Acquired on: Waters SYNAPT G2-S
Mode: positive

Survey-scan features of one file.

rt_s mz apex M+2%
970 293.041 4.3e2 -
970 325.131 3.2e2 -
972 230.048 4.7e2 -
972 269.190 3.2e2 -
972 265.038 3.2e2 -
973 386.311 4.5e2 -
973 348.167 3.3e2 -
974 197.125 3.6e2 -
974 150.025 5.0e2 -
974 221.043 4.3e2 -
974 325.186 4.3e2 -
974 280.113 4.1e2 -
974 332.153 4.1e2 -
974 299.174 3.9e2 -
974 388.130 3.7e2 -
974 351.099 3.4e2 -
975 364.275 4.8e2 -
975 321.136 4.1e2 -
975 116.021 3.4e2 -
976 251.031 6.4e2 -
977 278.195 4.4e2 -
977 140.965 3.8e2 -
977 107.015 6.4e2 -
977 239.014 5.0e2 -
977 117.035 4.5e2 -
977 423.064 3.9e2 -
977 192.071 3.9e2 -
977 223.539 3.5e2 -
979 424.241 3.9e2 -
979 178.059 3.9e2 -
979 410.056 5.0e2 -
979 461.040 4.3e2 -
979 342.211 3.5e2 -
980 299.713 4.6e2 -
980 154.975 3.2e2 -
980 299.170 5.8e2 -
980 107.015 5.6e2 -
980 108.993 4.9e2 -
980 177.071 4.7e2 -
980 257.128 3.7e2 -
980 383.218 3.7e2 -
980 257.691 3.5e2 -
980 445.072 3.4e2 -
983 247.669 3.3e2 -
983 236.173 3.2e2 -
984 263.057 4.4e2 -
984 321.153 3.8e2 -
985 443.031 5.0e2 -
985 269.188 3.5e2 -
985 256.112 3.3e2 -
985 237.048 3.2e2 -
985 256.126 4.1e2 -
985 298.140 4.0e2 -
985 257.693 3.7e2 -
985 411.098 3.9e2 -
987 279.211 4.0e2 -
988 163.038 6.7e2 -
988 232.545 4.3e2 -
989 161.048 6.5e2 -
989 333.323 5.0e2 -
989 118.000 5.0e2 -
989 213.092 4.8e2 -
989 338.084 4.5e2 -
989 219.081 3.3e2 -
990 237.056 3.5e2 -
990 654.213 3.4e2 -
990 177.072 3.3e2 -
990 131.051 3.3e2 -
990 131.049 4.3e2 -
990 257.130 3.8e2 -
991 239.014 5.1e2 -
992 269.042 3.2e2 -
992 325.185 4.2e2 -
992 87.026 3.8e2 -
992 205.083 3.5e2 -
992 427.285 3.3e2 -
993 348.181 3.4e2 -
993 132.015 5.8e2 -
993 424.241 3.8e2 -
993 251.016 3.7e2 -
993 348.164 4.7e2 -
993 237.048 3.3e2 -
994 299.174 3.2e2 -
996 266.991 5.8e2 -
996 256.133 4.5e2 -
998 443.033 7.1e2 -
998 529.868 4.7e2 -
998 155.971 3.8e2 -
998 794.689 3.5e2 -
999 461.041 6.3e2 -
999 361.080 4.9e2 -
999 820.690 4.0e2 -
1000 389.209 3.4e2 -
1000 161.059 5.5e2 -
1000 338.088 3.8e2 -
1000 142.035 3.8e2 -
1000 325.132 3.3e2 -
1000 161.049 5.1e2 -
1000 347.163 4.6e2 -
1001 792.670 3.9e2 -
1002 238.016 4.8e2 -
1002 120.010 3.4e2 -
1002 214.085 4.3e2 -
1003 866.277 3.6e2 -
1003 363.194 3.6e2 -
1003 348.168 3.5e2 -
1003 848.733 4.9e2 -
1003 239.054 4.1e2 -
1003 846.715 4.0e2 -
1003 365.212 3.8e2 -
1003 792.678 3.8e2 -
1004 250.067 3.4e2 -
1004 150.024 5.4e2 -
1004 809.706 4.2e2 -
1005 782.683 5.4e2 -
1005 256.132 4.4e2 -
1005 321.154 4.0e2 -
1005 443.160 3.8e2 -
1005 325.188 3.2e2 -
1005 792.664 3.6e2 -
1005 238.018 6.8e2 -
1005 780.663 4.5e2 -
1005 280.130 3.8e2 -
1005 874.741 3.6e2 -
1006 250.070 5.3e2 -
1006 754.656 5.3e2 -
1006 192.068 4.6e2 -
1006 806.683 4.2e2 -
1006 305.075 3.5e2 -
1006 348.183 3.3e2 -
1006 780.673 4.9e2 102
1006 768.677 4.3e2 -
1009 899.745 3.7e2 -
1010 654.213 6.7e2 26
1010 338.085 5.7e2 -
1010 140.964 3.2e2 -
1011 360.344 3.6e2 -
1011 348.170 3.3e2 -
1013 782.686 6.1e2 -
1013 796.704 5.4e2 -
1013 872.719 4.0e2 -
1014 898.732 5.7e2 -
1014 795.688 4.5e2 -
1014 820.710 3.9e2 -
1014 768.669 5.4e2 -
1014 846.712 4.5e2 -
1014 900.763 4.4e2 -
1014 213.094 3.7e2 -
1015 822.703 6.6e2 -
1015 835.713 4.5e2 -
1015 335.167 4.0e2 -
1015 876.756 3.8e2 -
1015 443.161 3.6e2 -
1015 537.463 3.2e2 -
1015 363.193 4.4e2 -
1015 250.997 3.3e2 -
1015 365.205 3.9e2 -
1015 239.014 4.3e2 -
1015 237.051 3.2e2 -
1015 873.726 3.2e2 -
1016 862.747 3.5e2 -
1016 783.688 4.3e2 -
1016 821.701 5.8e2 -
1016 797.701 4.3e2 -
1017 132.016 7.0e2 -
1017 900.752 5.5e2 -
1017 389.206 5.0e2 -
1017 377.209 3.8e2 -
1017 860.725 3.5e2 -
1018 782.679 5.2e2 -
1018 811.711 4.6e2 -
1018 284.318 5.1e2 -
1018 837.730 4.2e2 -
1018 898.745 3.3e2 -
1018 280.114 3.4e2 -
1019 838.747 3.6e2 -
1019 872.726 3.2e2 -
1019 823.717 6.4e2 -
1019 810.702 5.7e2 -
1019 280.130 6.1e2 -
1019 219.080 3.3e2 -
1020 87.025 3.3e2 -
1020 264.099 3.3e2 -
1020 147.046 3.3e2 -
1021 820.699 5.8e2 -
1021 523.447 3.2e2 -
1022 838.738 3.4e2 -
1024 808.704 5.5e2 -
1024 811.720 5.4e2 -
1024 280.127 4.3e2 -
1024 834.715 6.0e2 -
1024 824.733 5.5e2 -
1024 251.028 5.1e2 -
1024 192.068 4.7e2 -
1024 233.096 3.4e2 -
1025 132.014 6.9e2 -
1025 876.764 5.6e2 -
1025 163.039 5.5e2 -
1025 836.737 4.3e2 -
1025 367.109 3.7e2 -
